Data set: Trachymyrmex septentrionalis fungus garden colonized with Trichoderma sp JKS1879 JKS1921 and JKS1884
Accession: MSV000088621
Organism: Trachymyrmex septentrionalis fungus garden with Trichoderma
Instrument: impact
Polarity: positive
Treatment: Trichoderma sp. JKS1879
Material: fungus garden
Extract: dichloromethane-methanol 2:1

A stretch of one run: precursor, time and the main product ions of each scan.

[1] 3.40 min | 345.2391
m/z | intensity %
:--- | :---
114.1327 | 100
115.1358 | 7
120.0858 | 15
158.0956 | 4
175.1203 | 23
185.1063 | 15
233.1636 | 23
261.1584 | 7
271.1773 | 5
288.2097 | 6

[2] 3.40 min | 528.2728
m/z | intensity %
:--- | :---
127.0365 | 24
173.1295 | 11
184.0928 | 84
185.1001 | 100
186.1066 | 35
187.1052 | 8
213.1242 | 29
214.1290 | 7
484.2814 | 22
528.2716 | 6

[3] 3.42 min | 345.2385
m/z | intensity %
:--- | :---
114.0947 | 5
114.1319 | 100
115.1356 | 3
120.0845 | 23
175.1211 | 15
185.1047 | 8
233.1633 | 20
261.1549 | 5
271.1748 | 5
288.1996 | 7

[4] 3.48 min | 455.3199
m/z | intensity %
:--- | :---
116.0752 | 29
149.0606 | 7
183.1491 | 6
199.1821 | 100
200.1827 | 16
227.1759 | 70
228.1826 | 6
229.1549 | 27
230.1589 | 6
296.1147 | 6

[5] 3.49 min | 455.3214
m/z | intensity %
:--- | :---
113.0970 | 2
116.0746 | 15
184.0777 | 4
187.1506 | 2
199.1814 | 100
200.1833 | 11
227.1771 | 38
228.1831 | 6
229.1550 | 20
435.1336 | 2

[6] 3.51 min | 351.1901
m/z | intensity %
:--- | :---
100.1182 | 3
105.0736 | 4
114.1325 | 11
120.0850 | 7
130.0677 | 4
132.0840 | 64
133.0875 | 6
135.0855 | 5
192.1031 | 100
193.1060 | 12

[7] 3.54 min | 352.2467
m/z | intensity %
:--- | :---
100.1175 | 31
114.1326 | 100
120.0839 | 12
132.0842 | 11
175.1227 | 16
185.1041 | 11
192.1039 | 57
233.1649 | 23
261.1594 | 9
302.2180 | 7

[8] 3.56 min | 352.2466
m/z | intensity %
:--- | :---
100.1175 | 34
114.1325 | 100
115.1363 | 7
120.0848 | 20
175.1202 | 19
185.1056 | 9
192.1049 | 9
233.1664 | 25
261.1609 | 8
302.2191 | 9

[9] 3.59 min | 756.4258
m/z | intensity %
:--- | :---
199.1098 | 17
242.1486 | 5
270.1451 | 62
271.1480 | 7
299.1723 | 5
355.1965 | 100
356.1997 | 19
440.2490 | 58
441.2510 | 14
653.3627 | 8

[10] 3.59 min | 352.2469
m/z | intensity %
:--- | :---
100.1159 | 20
114.1323 | 100
115.1380 | 9
120.0855 | 17
175.1200 | 14
185.1053 | 10
192.1037 | 6
233.1654 | 27
261.1600 | 10
302.2164 | 6

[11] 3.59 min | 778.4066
m/z | intensity %
:--- | :---
129.1043 | 1
270.1384 | 2
608.2988 | 2
609.2999 | 2
647.3498 | 3
648.3540 | 2
675.3616 | 3
693.3539 | 16
694.3602 | 4
778.4090 | 100

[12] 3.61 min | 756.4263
m/z | intensity %
:--- | :---
199.1091 | 15
242.1497 | 6
244.1283 | 5
270.1454 | 64
271.1466 | 8
355.1964 | 100
356.2001 | 20
440.2481 | 41
441.2529 | 13
653.3578 | 7

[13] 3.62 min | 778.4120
m/z | intensity %
:--- | :---
116.0731 | 11
171.0819 | 6
213.1255 | 7
264.1584 | 7
303.1787 | 7
647.3286 | 7
693.3649 | 24
775.3190 | 19
776.3462 | 11
778.4060 | 100

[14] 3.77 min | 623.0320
m/z | intensity %
:--- | :---
331.9535 | 13
393.9700 | 25
413.9761 | 15
415.9710 | 17
455.9860 | 24
475.9920 | 24
477.9876 | 40
540.0054 | 100
558.0148 | 33
623.0314 | 88

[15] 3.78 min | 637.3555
m/z | intensity %
:--- | :---
135.0487 | 5
319.1497 | 23
320.1522 | 6
339.1753 | 7
340.1724 | 5
341.1925 | 100
342.1982 | 23
343.1638 | 5
343.2074 | 7
345.1695 | 4

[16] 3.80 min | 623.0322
m/z | intensity %
:--- | :---
393.9701 | 20
413.9767 | 15
415.9709 | 14
455.9864 | 18
475.9914 | 20
477.9900 | 33
540.0057 | 98
541.0100 | 11
558.0168 | 32
623.0322 | 100

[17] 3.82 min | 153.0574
m/z | intensity %
:--- | :---
97.0704 | 10
107.0546 | 100
108.0576 | 35
129.0754 | 6
135.0478 | 12
137.0556 | 8
153.0552 | 13

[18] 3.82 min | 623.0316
m/z | intensity %
:--- | :---
393.9699 | 22
413.9768 | 14
415.9714 | 14
455.9868 | 19
475.9934 | 22
477.9885 | 41
540.0055 | 99
541.0084 | 13
558.0157 | 31
623.0317 | 100

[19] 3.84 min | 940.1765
m/z | intensity %
:--- | :---
319.1513 | 44
320.1509 | 5
321.1665 | 100
322.1715 | 18
323.1772 | 3
644.0095 | 10
645.0193 | 2

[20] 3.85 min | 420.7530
m/z | intensity %
:--- | :---
183.1143 | 20
217.1342 | 19
245.1298 | 31
268.1658 | 34
339.2009 | 17
366.2064 | 35
384.2152 | 100
385.2188 | 25
402.2250 | 52
403.2276 | 13

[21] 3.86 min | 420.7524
m/z | intensity %
:--- | :---
155.1200 | 29
183.1145 | 64
217.1345 | 52
245.1291 | 100
268.1655 | 95
339.2021 | 46
342.1815 | 37
366.2055 | 36
384.2159 | 90
402.2276 | 54

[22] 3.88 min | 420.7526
m/z | intensity %
:--- | :---
155.1195 | 34
173.1313 | 29
183.1149 | 57
217.1336 | 51
245.1285 | 100
268.1653 | 86
330.1785 | 23
339.2016 | 28
342.1793 | 32
384.2183 | 23

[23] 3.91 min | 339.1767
m/z | intensity %
:--- | :---
101.0282 | 6
157.0733 | 6
181.0741 | 6
200.1184 | 7
237.1098 | 6
241.0400 | 8
316.0603 | 6
322.2033 | 6
327.1343 | 6
339.1768 | 100

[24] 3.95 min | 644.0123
m/z | intensity %
:--- | :---
173.1310 | 8
211.1343 | 10
263.1667 | 9
319.1503 | 8
325.1966 | 8
327.1874 | 8
341.1906 | 100
342.1987 | 26
622.0290 | 14
644.0185 | 11

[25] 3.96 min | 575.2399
m/z | intensity %
:--- | :---
130.0688 | 29
157.0793 | 67
159.0936 | 48
185.0722 | 20
269.1072 | 37
327.1131 | 26
343.1541 | 100
344.1575 | 28
371.1489 | 24
575.2352 | 16

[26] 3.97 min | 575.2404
m/z | intensity %
:--- | :---
130.0686 | 28
157.0792 | 66
159.0930 | 67
269.1075 | 34
298.1351 | 33
327.1133 | 32
328.1143 | 18
343.1545 | 100
344.1463 | 31
371.1475 | 23

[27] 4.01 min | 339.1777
m/z | intensity %
:--- | :---
149.0973 | 8
164.1268 | 6
189.0870 | 9
235.0600 | 6
237.0673 | 6
263.1679 | 7
278.0843 | 6
337.1588 | 20
337.1968 | 9
339.1759 | 100

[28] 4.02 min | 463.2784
m/z | intensity %
:--- | :---
155.1205 | 48
183.1136 | 38
217.1351 | 40
245.1287 | 78
268.1657 | 100
330.1809 | 23
339.2010 | 81
342.1801 | 34
424.2529 | 35
427.2324 | 62

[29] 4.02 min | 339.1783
m/z | intensity %
:--- | :---
110.0777 | 8
175.0642 | 7
184.1235 | 7
191.0639 | 7
263.0798 | 7
263.1705 | 9
307.1217 | 8
323.1895 | 15
337.1525 | 15
339.1760 | 100

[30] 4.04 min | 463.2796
m/z | intensity %
:--- | :---
173.1333 | 23
183.1143 | 38
217.1324 | 36
245.1300 | 56
268.1656 | 100
330.1802 | 22
339.2003 | 60
342.1841 | 19
424.2567 | 25
427.2354 | 40
